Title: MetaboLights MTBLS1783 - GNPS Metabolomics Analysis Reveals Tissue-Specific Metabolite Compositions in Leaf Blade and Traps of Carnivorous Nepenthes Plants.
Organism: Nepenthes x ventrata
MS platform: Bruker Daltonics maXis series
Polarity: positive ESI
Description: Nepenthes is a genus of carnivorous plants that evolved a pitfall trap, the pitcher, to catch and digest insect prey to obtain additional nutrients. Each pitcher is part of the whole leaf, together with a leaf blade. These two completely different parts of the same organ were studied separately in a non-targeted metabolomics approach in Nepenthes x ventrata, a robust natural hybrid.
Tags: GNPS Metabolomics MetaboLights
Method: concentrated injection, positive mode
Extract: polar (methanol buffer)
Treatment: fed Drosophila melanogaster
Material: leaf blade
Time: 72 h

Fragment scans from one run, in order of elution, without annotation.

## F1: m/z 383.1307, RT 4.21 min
(383.1289, 100)
(234.1779, 16)
(206.9426, 10)
(238.9997, 10)
(185.1180, 9)
(302.0798, 9)
(167.0744, 8)
(304.1095, 7)
(248.0993, 7)
(278.9945, 7)
(231.0660, 6)
(124.0775, 6)
(338.8799, 5)

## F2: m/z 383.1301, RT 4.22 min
(383.1305, 100)
(243.2262, 11)
(293.0153, 9)
(81.0702, 9)
(109.1023, 8)
(365.0833, 8)
(62.0599, 8)
(175.0433, 8)
(105.0509, 7)
(158.9903, 7)
(367.0882, 7)
(231.0595, 7)
(367.1356, 7)
(167.0680, 7)
(275.0904, 7)
(241.1048, 6)

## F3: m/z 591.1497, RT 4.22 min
(139.0389, 100)
(301.0693, 47)
(439.1057, 37)
(245.0420, 26)
(123.0435, 19)
(203.0342, 18)
(451.0995, 18)
(163.0405, 16)
(259.0539, 15)
(421.0955, 15)
(287.0564, 11)
(303.0824, 10)
(151.0393, 10)
(241.0544, 9)
(591.1428, 9)
(281.0413, 8)
(260.0593, 8)
(323.0549, 8)
(299.0470, 7)
(257.0414, 7)
(218.0501, 7)
(257.0891, 6)
(440.1027, 6)
(283.0600, 6)
(140.0449, 6)
(164.0395, 6)
(300.0580, 5)
(139.0034, 5)
(246.0517, 5)
(179.0334, 5)
(56.0199, 5)
(228.0554, 5)
(255.0629, 5)
(284.0547, 5)
(337.0928, 5)
(441.1046, 5)

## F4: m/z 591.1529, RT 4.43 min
(139.0402, 100)
(151.0393, 44)
(301.0704, 34)
(123.0445, 20)
(229.0511, 18)
(421.0948, 18)
(246.0509, 17)
(299.0539, 16)
(433.0995, 15)
(259.0582, 13)
(269.0430, 13)
(311.0558, 13)
(57.0589, 12)
(179.0376, 12)
(135.0461, 12)
(255.0608, 12)
(247.0634, 11)
(241.0516, 10)
(254.0564, 9)
(233.0390, 9)
(302.0727, 9)
(140.0463, 9)
(318.0754, 9)
(269.0809, 8)
(287.0524, 8)
(283.0617, 8)
(273.0942, 8)
(345.1013, 8)
(223.0378, 8)
(392.0856, 7)
(591.1516, 7)
(142.0348, 7)
(271.0679, 7)
(465.1158, 7)
(430.0884, 7)
(163.0361, 6)

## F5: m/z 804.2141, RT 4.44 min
(139.0382, 100)
(743.1631, 42)
(283.0632, 23)
(421.1012, 17)
(299.0488, 13)
(259.0555, 13)
(273.0768, 13)
(423.0955, 12)
(287.0564, 12)
(257.0794, 12)
(271.0590, 10)
(439.1177, 10)
(744.1675, 10)
(291.0857, 9)
(347.0952, 9)
(395.0174, 9)
(123.0446, 9)
(295.0593, 9)
(440.1100, 8)
(260.0624, 8)
(150.0598, 8)
(281.0446, 8)
(394.1107, 8)
(163.0387, 7)
(404.0815, 7)
(553.0913, 7)
(429.0592, 6)
(140.0422, 6)
(380.9177, 6)
(422.0939, 6)
(147.0450, 6)
(301.0964, 6)
(431.0684, 6)
(603.1096, 6)
(743.0698, 6)
(284.0656, 6)

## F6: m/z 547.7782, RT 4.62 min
(86.0960, 100)
(110.0716, 62)
(162.0560, 33)
(199.1823, 33)
(245.1123, 29)
(227.1750, 27)
(134.0605, 19)
(87.1015, 16)
(253.0939, 10)
(207.0654, 9)
(235.0824, 9)
(275.1369, 9)
(388.2268, 9)
(225.0999, 8)
(200.1870, 8)
(54.8997, 7)
(342.1647, 7)
(369.1119, 7)
(164.1827, 6)
(228.1776, 6)
(362.2478, 6)
(132.0643, 6)
(363.2509, 6)
(434.2175, 6)
(69.0725, 6)
(142.0519, 6)
(343.1641, 6)
(546.1695, 6)
(86.0693, 5)
(87.0674, 5)
(114.0522, 5)
(208.0661, 5)
(246.1161, 5)
(82.9026, 5)
(178.1327, 5)
(86.0594, 5)

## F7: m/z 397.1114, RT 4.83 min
(235.0603, 100)
(191.0704, 16)
(236.0619, 14)
(193.0512, 13)
(151.0383, 13)
(161.0591, 10)
(190.0623, 6)
(152.0452, 5)
(217.0510, 4)
(233.0762, 3)
(277.0719, 3)
(236.1012, 3)
(244.9590, 3)
(135.0821, 3)
(208.0914, 3)
(163.0444, 3)
(341.0908, 3)
(186.0252, 2)
(127.0398, 2)
(79.0210, 2)
(97.0280, 2)
(163.9860, 2)
(171.0618, 2)

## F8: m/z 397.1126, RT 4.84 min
(235.0601, 100)
(190.0624, 15)
(236.0636, 13)
(151.0377, 7)
(193.0505, 6)
(191.0673, 3)
(217.0500, 2)
(237.0672, 2)
(395.1326, 2)

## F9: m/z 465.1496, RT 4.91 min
(303.0862, 100)
(151.0392, 68)
(123.0434, 30)
(207.0648, 19)
(304.0910, 18)
(165.0551, 17)
(181.0489, 10)
(173.0596, 10)
(163.0690, 10)
(135.0428, 8)
(147.0424, 7)
(163.0413, 7)
(285.0735, 6)
(297.0677, 5)
(303.0401, 5)
(271.0655, 4)
(152.0406, 4)
(132.9124, 4)
(195.0347, 4)
(272.0195, 4)
(153.0577, 4)
(106.0457, 4)
(305.0883, 4)
(153.0196, 4)
(175.0382, 4)
(216.0756, 4)
(81.0386, 3)
(151.0759, 3)
(176.0394, 3)
(253.0467, 3)
(272.0647, 3)
(85.0293, 3)
(193.0506, 3)
(139.0436, 3)
(211.0743, 3)
(230.0544, 3)

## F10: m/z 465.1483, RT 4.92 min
(151.0391, 100)
(303.0854, 88)
(123.0451, 28)
(147.0452, 20)
(304.0873, 13)
(163.0729, 11)
(165.0531, 10)
(139.0389, 10)
(207.0644, 8)
(181.0466, 5)
(153.0550, 5)
(303.0493, 4)
(105.0610, 4)
(285.0743, 4)
(165.0724, 4)
(48.0431, 4)
(113.0439, 4)
(118.0189, 4)
(189.0596, 4)
(149.0596, 4)
(184.0939, 4)
(231.0729, 4)
(123.9336, 3)
(74.0242, 3)
(266.0809, 3)
(119.0452, 3)
(163.0392, 3)
(118.0597, 3)
(169.0553, 3)
(164.0796, 3)
(153.0411, 3)
(182.0591, 3)
(128.0374, 3)
(153.0184, 3)
(164.9072, 3)
(305.0813, 3)

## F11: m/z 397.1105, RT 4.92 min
(235.0596, 100)
(151.0387, 17)
(236.0647, 14)
(161.0618, 9)
(191.0675, 6)
(190.0577, 6)
(217.0488, 5)
(97.0611, 5)
(193.0527, 4)
(201.0530, 4)
(303.1707, 4)
(126.0549, 4)
(117.0699, 3)
(74.9651, 3)
(85.0274, 3)
(148.0482, 3)
(230.0609, 3)
(98.9769, 3)
(134.0673, 3)
(234.7523, 3)
(219.0273, 2)
(192.0784, 2)
(271.0561, 2)
(285.0954, 2)

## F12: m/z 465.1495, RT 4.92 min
(151.0393, 100)
(303.0853, 87)
(304.0912, 33)
(123.0434, 28)
(147.0450, 27)
(152.0413, 15)
(163.0733, 15)
(139.0381, 12)
(193.0485, 11)
(109.0290, 9)
(207.0651, 8)
(153.0531, 8)
(165.0557, 8)
(181.0515, 7)
(175.0351, 7)
(135.0438, 6)
(124.0464, 5)
(173.0565, 5)
(117.0671, 5)
(97.0271, 4)
(119.0462, 4)
(163.0370, 4)
(48.0443, 4)
(134.0263, 4)
(200.1916, 3)
(187.0701, 3)
(137.0560, 3)
(148.0480, 3)
(299.2098, 3)
(157.0641, 3)
(161.0629, 3)
(116.0362, 3)
(179.0698, 3)
(227.8198, 3)
(167.0340, 3)
(151.0059, 3)

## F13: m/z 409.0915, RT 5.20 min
(283.0588, 100)
(259.0573, 37)
(123.0438, 32)
(237.0554, 30)
(185.0593, 22)
(287.0573, 21)
(181.0667, 20)
(255.0667, 19)
(241.0478, 18)
(213.0606, 18)
(265.0499, 16)
(177.0566, 15)
(159.0654, 14)
(197.0575, 13)
(145.0316, 12)
(131.0688, 12)
(151.0367, 12)
(123.0116, 10)
(284.0695, 10)
(103.0531, 10)
(163.0426, 10)
(229.1587, 10)
(155.0465, 9)
(201.0530, 9)
(271.0470, 9)
(256.0678, 9)
(187.0395, 8)
(211.0950, 8)
(131.0510, 8)
(138.0512, 8)
(152.0623, 8)
(215.0753, 8)
(175.0379, 8)
(183.0423, 8)
(199.0700, 8)
(209.0434, 8)

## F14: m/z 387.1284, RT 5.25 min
(167.0697, 100)
(70.0644, 19)
(167.0919, 15)
(363.0286, 9)
(211.0956, 9)
(96.0826, 8)
(138.0645, 8)
(149.0575, 7)
(73.0305, 7)
(81.0638, 7)
(127.0520, 7)
(205.0874, 7)
(96.0591, 6)
(124.0513, 6)
(95.0221, 6)
(150.9852, 5)
(152.0435, 5)
(329.8650, 5)
(123.0427, 5)
(252.2289, 4)
(168.0853, 3)
(249.0701, 3)

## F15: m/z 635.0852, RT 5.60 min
(343.9970, 100)
(345.0038, 74)
(483.0366, 56)
(326.9967, 20)
(314.9948, 18)
(497.0616, 16)
(301.9886, 15)
(482.0284, 15)
(317.0156, 14)
(500.0376, 14)
(327.9916, 14)
(496.0469, 14)
(210.9688, 13)
(123.0426, 12)
(204.9760, 11)
(501.0380, 11)
(363.0187, 10)
(375.0125, 10)
(465.0275, 10)
(95.0492, 9)
(210.0847, 8)
(224.9836, 8)
(355.0156, 8)
(343.0076, 8)
(211.9764, 8)
(311.9997, 8)
(635.0793, 7)
(281.0419, 7)
(329.0098, 7)
(302.2671, 7)
(206.9753, 7)
(289.0652, 7)
(481.0471, 7)
(302.9971, 6)
(347.0135, 6)
(357.0045, 6)

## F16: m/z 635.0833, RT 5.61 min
(345.0049, 100)
(343.9984, 98)
(483.0373, 55)
(317.0113, 25)
(326.9947, 23)
(330.0170, 18)
(500.0420, 18)
(497.0505, 18)
(482.0302, 17)
(359.0243, 16)
(224.9819, 12)
(357.0045, 12)
(119.0100, 12)
(192.9557, 12)
(484.0364, 12)
(315.9998, 10)
(362.0019, 10)
(314.9874, 10)
(501.0438, 10)
(375.0103, 10)
(464.0155, 10)
(220.9557, 10)
(237.9623, 10)
(448.0250, 10)
(301.9835, 9)
(194.9760, 9)
(163.0370, 9)
(246.9736, 8)
(357.0443, 8)
(328.9998, 8)
(234.9721, 8)
(210.9793, 7)
(289.0703, 7)
(290.9635, 7)
(479.0335, 7)
(485.0482, 7)

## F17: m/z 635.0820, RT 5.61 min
(343.9982, 100)
(345.0064, 67)
(483.0387, 40)
(326.9981, 28)
(497.0521, 25)
(482.0273, 20)
(314.9912, 20)
(317.0113, 16)
(363.0143, 15)
(484.0429, 14)
(319.0123, 13)
(123.0443, 12)
(301.9894, 12)
(346.0091, 11)
(635.0847, 11)
(342.9973, 10)
(324.9917, 9)
(357.0075, 9)
(204.9707, 9)
(500.0427, 9)
(329.0071, 8)
(376.9852, 8)
(222.9664, 7)
(302.9906, 7)
(465.1019, 7)
(496.0343, 7)
(272.9851, 7)
(279.0002, 7)
(327.9987, 7)
(330.9924, 7)
(334.0164, 7)
(344.8534, 7)
(499.0577, 7)
(234.9837, 6)
(236.9950, 6)
(295.8966, 6)

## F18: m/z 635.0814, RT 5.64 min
(345.0057, 100)
(343.9977, 98)
(483.0362, 54)
(326.9960, 42)
(497.0512, 39)
(346.0077, 34)
(482.0352, 26)
(314.9936, 25)
(635.0902, 17)
(301.9854, 16)
(496.0369, 15)
(342.9862, 15)
(484.0418, 14)
(327.9992, 14)
(211.9757, 14)
(289.7076, 13)
(357.0050, 13)
(212.9823, 13)
(302.9929, 12)
(362.0022, 11)
(329.0428, 11)
(481.9355, 11)
(123.0477, 11)
(250.9739, 11)
(363.0198, 10)
(139.0372, 10)
(159.1142, 10)
(286.9605, 10)
(364.0127, 10)
(194.9713, 10)
(342.0063, 10)
(348.9945, 10)
(127.0345, 9)
(173.9732, 9)
(377.0163, 9)
(500.0545, 9)

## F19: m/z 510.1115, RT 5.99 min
(153.0179, 100)
(123.0449, 64)
(127.0388, 29)
(147.0438, 24)
(135.0459, 20)
(163.0387, 18)
(139.0394, 17)
(272.0601, 15)
(271.0594, 14)
(289.0688, 13)
(301.0708, 13)
(176.0296, 13)
(405.0707, 12)
(167.0322, 11)
(253.0434, 11)
(203.0326, 11)
(248.0684, 11)
(80.0723, 10)
(283.0631, 10)
(381.0775, 10)
(349.0859, 10)
(298.0510, 10)
(257.0466, 9)
(222.0446, 9)
(262.0204, 9)
(340.0823, 9)
(196.0521, 8)
(405.1337, 8)
(213.0502, 8)
(153.0500, 8)
(235.0111, 8)
(154.0227, 8)
(273.0566, 8)
(182.0846, 8)
(245.0478, 8)
(130.0457, 7)

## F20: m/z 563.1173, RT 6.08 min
(393.0990, 100)
(259.0582, 81)
(163.0369, 49)
(123.0438, 48)
(271.0617, 44)
(563.1196, 26)
(187.0380, 20)
(247.0621, 20)
(394.1000, 18)
(95.9039, 16)
(241.0483, 16)
(260.0646, 14)
(213.0560, 14)
(147.0439, 13)
(219.0641, 13)
(164.0404, 12)
(189.0159, 12)
(187.0724, 11)
(161.0203, 11)
(191.0688, 11)
(271.1056, 10)
(291.0935, 10)
(351.0763, 10)
(55.0164, 9)
(175.0352, 9)
(214.0530, 9)
(224.0703, 9)
(135.0434, 9)
(189.0604, 9)
(107.0466, 8)
(231.0303, 8)
(290.0724, 8)
(207.0677, 8)
(283.0586, 8)
(375.0786, 7)
(409.0959, 7)

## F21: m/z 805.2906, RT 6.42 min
(385.1244, 100)
(181.0496, 55)
(805.2852, 37)
(167.0709, 32)
(386.1313, 22)
(357.1297, 18)
(233.0816, 16)
(205.0849, 15)
(271.0589, 14)
(387.1387, 13)
(235.0954, 13)
(417.1497, 12)
(173.0604, 11)
(644.2434, 9)
(418.1528, 8)
(369.1370, 8)
(325.1041, 8)
(559.0792, 7)
(168.0738, 6)
(578.2142, 6)
(115.0566, 6)
(453.1210, 6)
(182.0550, 6)
(231.0629, 6)
(388.1423, 6)
(421.0623, 6)
(127.0387, 6)
(408.0691, 6)
(153.0158, 5)
(155.0734, 5)
(272.1161, 5)
(181.0837, 5)
(323.0550, 5)
(219.0988, 5)
(263.0873, 5)
(370.1071, 5)

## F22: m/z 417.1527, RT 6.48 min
(167.0696, 100)
(417.1561, 31)
(181.0504, 21)
(173.0600, 16)
(387.1447, 13)
(123.0445, 12)
(155.0589, 9)
(145.0618, 7)
(233.0821, 6)
(388.1433, 6)
(152.0473, 5)
(339.0836, 5)
(168.0707, 4)
(161.0594, 4)
(235.0969, 4)
(167.1088, 4)
(234.0821, 4)
(165.0182, 3)
(181.1160, 3)
(205.0882, 3)
(182.0539, 3)
(145.0776, 3)
(153.0542, 3)
(151.0389, 3)
(191.0375, 3)
(91.0543, 3)
(363.0953, 2)
(159.9096, 2)
(297.0581, 2)
(65.0540, 2)
(130.0427, 2)
(167.0462, 2)
(261.0417, 2)
(399.1048, 2)
(135.0423, 2)
(137.0226, 2)

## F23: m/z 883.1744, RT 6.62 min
(153.0173, 100)
(271.0610, 38)
(123.0429, 23)
(283.0599, 22)
(287.0543, 19)
(259.0604, 18)
(409.0900, 16)
(153.0454, 11)
(139.0368, 11)
(151.0379, 11)
(563.1211, 10)
(441.0786, 10)
(394.0993, 9)
(442.0865, 8)
(288.0587, 8)
(152.0448, 8)
(443.0966, 8)
(411.1073, 7)
(247.0580, 7)
(272.0619, 6)
(331.0408, 6)
(260.0616, 6)
(299.0577, 6)
(579.1411, 6)
(393.0969, 6)
(163.0399, 6)
(579.1161, 5)
(154.0204, 5)
(89.1022, 5)
(79.0435, 5)
(883.1731, 5)
(410.0990, 5)
(102.8606, 5)
(300.0520, 4)
(412.1036, 4)
(564.1337, 4)

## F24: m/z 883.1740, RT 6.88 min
(153.0180, 100)
(271.0613, 50)
(409.0923, 22)
(123.0439, 15)
(287.0533, 14)
(563.1166, 14)
(883.1821, 13)
(443.0937, 12)
(441.0824, 12)
(283.0630, 10)
(410.1010, 10)
(154.0226, 10)
(303.0504, 9)
(291.0499, 9)
(393.0987, 9)
(272.0606, 9)
(151.0367, 8)
(247.0606, 8)
(292.0580, 6)
(444.1037, 6)
(180.0838, 6)
(275.0555, 5)
(421.0901, 5)
(331.0455, 4)
(713.1478, 4)
(259.0606, 4)
(295.0584, 4)
(412.1252, 4)
(163.0388, 4)
(273.0694, 4)
(284.0651, 4)
(288.0380, 4)
(449.0858, 4)
(179.0364, 4)
(397.1022, 4)
(139.0414, 4)

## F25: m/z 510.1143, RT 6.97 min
(153.0176, 100)
(123.0434, 56)
(147.0428, 24)
(273.0558, 21)
(264.0525, 19)
(127.0381, 18)
(283.0599, 15)
(340.0721, 15)
(155.0244, 14)
(301.0710, 14)
(163.0377, 13)
(349.0842, 11)
(124.0453, 9)
(282.0579, 9)
(405.0582, 9)
(289.0691, 9)
(259.0619, 8)
(165.0548, 8)
(271.0570, 8)
(153.0509, 7)
(321.0376, 7)
(409.0858, 7)
(154.0245, 7)
(323.0507, 7)
(139.0397, 7)
(222.0417, 6)
(350.0938, 6)
(160.0321, 6)
(247.0551, 6)
(274.0559, 6)
(363.0472, 6)
(311.0558, 6)
(305.0652, 5)
(427.0924, 5)
(248.0569, 5)
(259.0264, 5)

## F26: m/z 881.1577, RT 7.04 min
(153.0182, 100)
(271.0605, 46)
(441.0816, 23)
(409.0928, 21)
(259.0614, 20)
(163.0400, 15)
(331.0449, 14)
(247.0587, 14)
(421.0875, 13)
(442.0828, 11)
(391.0784, 10)
(563.1165, 9)
(287.0533, 8)
(323.0522, 8)
(713.1412, 8)
(711.1444, 7)
(229.0482, 7)
(443.0791, 7)
(541.1075, 7)
(272.0602, 6)
(302.0734, 6)
(398.0908, 6)
(285.0755, 6)
(387.1042, 6)
(591.1095, 6)
(621.1316, 6)
(167.0724, 5)
(177.0550, 5)
(563.2307, 5)
(580.2219, 5)
(127.0365, 5)
(273.0435, 5)
(273.0804, 5)
(289.0730, 5)
(564.1010, 5)
(415.0804, 5)

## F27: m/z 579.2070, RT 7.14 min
(167.0698, 100)
(173.0570, 55)
(579.2132, 55)
(181.0495, 33)
(289.0714, 22)
(168.0736, 17)
(127.0383, 17)
(299.0643, 13)
(290.0698, 12)
(259.0593, 11)
(248.0622, 11)
(135.0434, 10)
(288.0594, 10)
(123.0448, 9)
(124.0471, 9)
(181.0716, 8)
(50.9699, 8)
(207.1044, 8)
(160.0665, 8)
(388.2208, 7)
(153.0138, 7)
(214.0588, 7)
(272.0628, 7)
(163.0345, 7)
(165.0538, 7)
(205.0849, 7)
(179.0455, 7)
(373.9745, 7)
(107.0512, 7)
(45.0360, 6)
(271.0628, 6)
(311.1168, 6)
(106.0455, 6)
(287.0494, 6)
(177.0557, 6)
(276.0548, 6)

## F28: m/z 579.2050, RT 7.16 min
(167.0710, 100)
(579.2076, 73)
(173.0587, 61)
(123.0448, 40)
(168.0728, 35)
(181.0501, 31)
(115.0369, 16)
(111.0100, 16)
(417.1610, 15)
(111.0449, 13)
(275.0571, 12)
(286.0402, 12)
(124.0464, 12)
(115.0546, 12)
(166.0186, 12)
(257.0500, 11)
(272.0614, 11)
(135.0448, 11)
(303.0540, 11)
(577.6671, 11)
(139.0372, 10)
(107.0500, 10)
(127.0395, 10)
(166.9803, 10)
(453.1197, 10)
(151.0376, 10)
(163.0661, 10)
(221.1031, 10)
(283.0602, 10)
(468.0983, 10)
(203.0330, 9)
(235.0927, 9)
(287.0496, 9)
(271.0665, 9)
(407.0699, 9)
(577.2024, 9)

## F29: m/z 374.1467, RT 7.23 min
(149.0232, 100)
(195.0660, 15)
(121.0255, 11)
(177.0541, 10)
(121.0403, 8)
(252.0772, 5)
(145.0495, 5)
(167.1111, 4)
(107.0950, 3)
(133.1029, 3)
(305.0803, 3)
(73.0327, 3)
(149.0021, 3)
(167.0377, 3)
(108.1465, 3)
(196.0736, 3)
(260.0824, 3)
(213.1686, 3)
(319.2243, 3)

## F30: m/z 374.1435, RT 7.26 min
(149.0227, 100)
(177.0540, 14)
(195.0636, 13)
(150.0274, 6)
(196.0640, 4)
(211.1699, 3)
(167.0346, 3)
(112.0920, 3)
(69.0297, 2)
(85.0295, 2)
(95.0860, 2)
(286.9002, 2)

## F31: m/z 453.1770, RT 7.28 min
(167.0707, 100)
(227.0913, 27)
(181.0477, 24)
(168.0731, 17)
(180.0762, 17)
(61.0283, 16)
(209.0768, 10)
(137.0230, 10)
(151.0776, 7)
(152.0476, 7)
(119.0479, 7)
(228.0956, 6)
(435.0719, 6)
(174.0515, 6)
(361.1196, 5)
(231.0747, 5)
(183.0640, 5)
(123.0408, 4)
(139.0392, 4)
(166.8915, 4)

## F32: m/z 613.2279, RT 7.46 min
(167.0702, 100)
(613.2283, 39)
(181.0488, 31)
(173.0625, 21)
(271.0607, 7)
(417.1454, 6)
(205.0830, 6)
(168.0725, 6)
(370.1141, 6)
(263.0873, 6)
(113.1052, 5)
(357.1346, 5)
(147.0471, 5)
(257.0774, 5)
(137.0606, 5)
(418.1627, 4)
(294.0793, 4)
(233.0777, 4)
(388.1461, 4)
(161.0628, 4)
(387.1022, 4)
(370.0082, 4)
(153.0142, 3)
(273.0665, 3)
(399.1418, 3)
(438.0438, 3)
(488.0141, 3)
(330.1365, 3)
(199.8199, 3)
(584.2097, 3)

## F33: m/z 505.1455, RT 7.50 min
(343.0966, 100)
(344.0988, 31)
(345.1078, 20)
(299.1158, 13)
(154.0174, 13)
(161.0850, 13)
(203.0750, 12)
(219.0339, 12)
(404.1408, 10)
(300.0743, 9)
(505.1489, 9)
(123.1161, 9)
(102.1349, 8)
(341.1366, 8)
(343.0641, 8)
(181.0508, 8)
(272.0886, 7)
(138.0541, 7)
(124.0620, 7)
(343.1349, 7)
(455.3198, 6)
(255.0620, 5)
(433.1462, 5)
(135.1197, 5)

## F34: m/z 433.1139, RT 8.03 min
(271.0619, 100)
(273.0784, 23)
(303.0446, 18)
(163.0445, 16)
(181.0514, 15)
(107.0485, 15)
(353.2701, 14)
(153.0168, 12)
(137.0535, 11)
(186.0457, 11)
(272.0643, 11)
(119.0498, 10)
(316.0582, 10)
(155.0622, 9)
(175.9458, 9)
(110.0675, 9)
(131.0509, 9)
(235.0889, 9)
(98.0093, 9)
(273.0563, 8)
(274.0796, 8)
(315.0540, 7)
(191.0714, 7)
(367.1125, 7)
(403.1477, 6)
(95.1316, 5)

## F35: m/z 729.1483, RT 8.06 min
(153.0176, 100)
(123.0436, 59)
(151.0393, 37)
(127.0380, 34)
(271.0618, 32)
(287.0563, 31)
(163.0389, 29)
(247.0603, 23)
(409.0952, 22)
(289.0686, 21)
(299.0600, 19)
(443.0925, 17)
(139.0347, 15)
(245.0392, 15)
(559.1217, 14)
(259.0562, 14)
(212.0428, 12)
(379.0838, 12)
(155.0291, 11)
(729.1411, 11)
(270.0420, 10)
(187.0448, 10)
(301.0752, 10)
(407.0754, 10)
(427.1059, 9)
(255.0709, 9)
(410.0807, 9)
(579.1359, 8)
(313.0728, 8)
(203.0324, 8)
(257.0454, 8)
(302.0744, 8)
(263.0533, 8)
(541.1108, 8)
(577.0875, 7)
(181.0346, 7)

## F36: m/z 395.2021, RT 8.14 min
(395.2048, 100)
(203.0688, 12)
(181.0969, 9)
(217.0651, 7)
(249.0694, 4)
(110.9754, 4)

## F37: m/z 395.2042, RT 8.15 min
(395.2050, 100)
(85.0998, 12)
(133.0100, 9)
(392.3222, 9)
(131.0580, 8)
(233.0573, 7)
(303.8582, 6)

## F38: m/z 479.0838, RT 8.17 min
(303.0503, 100)
(317.0648, 46)
(113.0221, 23)
(304.0511, 17)
(101.0242, 12)
(85.0280, 11)
(153.0175, 11)
(302.0482, 9)
(229.0589, 8)
(141.0167, 7)
(158.0157, 7)
(257.0437, 7)
(392.1507, 7)
(103.0410, 7)
(302.1190, 6)
(228.0705, 5)
(477.2441, 5)
(231.0405, 5)
(78.0874, 5)
(95.0135, 5)
(131.0358, 5)
(73.0282, 5)
(305.0533, 4)
(260.0298, 4)
(311.0901, 4)
(291.0861, 4)
(151.0383, 4)
(165.0198, 4)
(139.1117, 4)
(272.0353, 4)
(425.3026, 4)
(189.0557, 3)
(273.0395, 3)
(274.0437, 3)
(318.0698, 3)
(147.0440, 3)

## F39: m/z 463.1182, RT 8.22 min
(301.0696, 100)
(287.0558, 54)
(286.0468, 24)
(85.0296, 21)
(149.0560, 16)
(121.0300, 15)
(137.0635, 13)
(71.0117, 12)
(374.1325, 12)
(109.0997, 11)
(153.0690, 11)
(264.1446, 11)
(97.0287, 10)
(325.0919, 9)
(273.0799, 8)
(320.0627, 8)
(213.0562, 8)
(303.0441, 8)
(258.0503, 7)
(303.0712, 7)
(302.0733, 7)
(426.1396, 7)
(111.0091, 6)
(288.0608, 6)
(461.1448, 5)

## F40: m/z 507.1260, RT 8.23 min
(345.0725, 100)
(317.0816, 52)
(346.0823, 22)
(345.1058, 15)
(218.0755, 10)
(461.2994, 10)
(253.1113, 10)
(175.0378, 10)
(268.1029, 10)
(305.1676, 10)
(215.0456, 9)
(216.0503, 9)
(269.0975, 9)
(153.0256, 9)
(216.9830, 9)
(225.0763, 9)
(501.1160, 9)
(453.0961, 8)
(507.1312, 8)
(304.0783, 7)
(343.0905, 5)
(380.1293, 5)
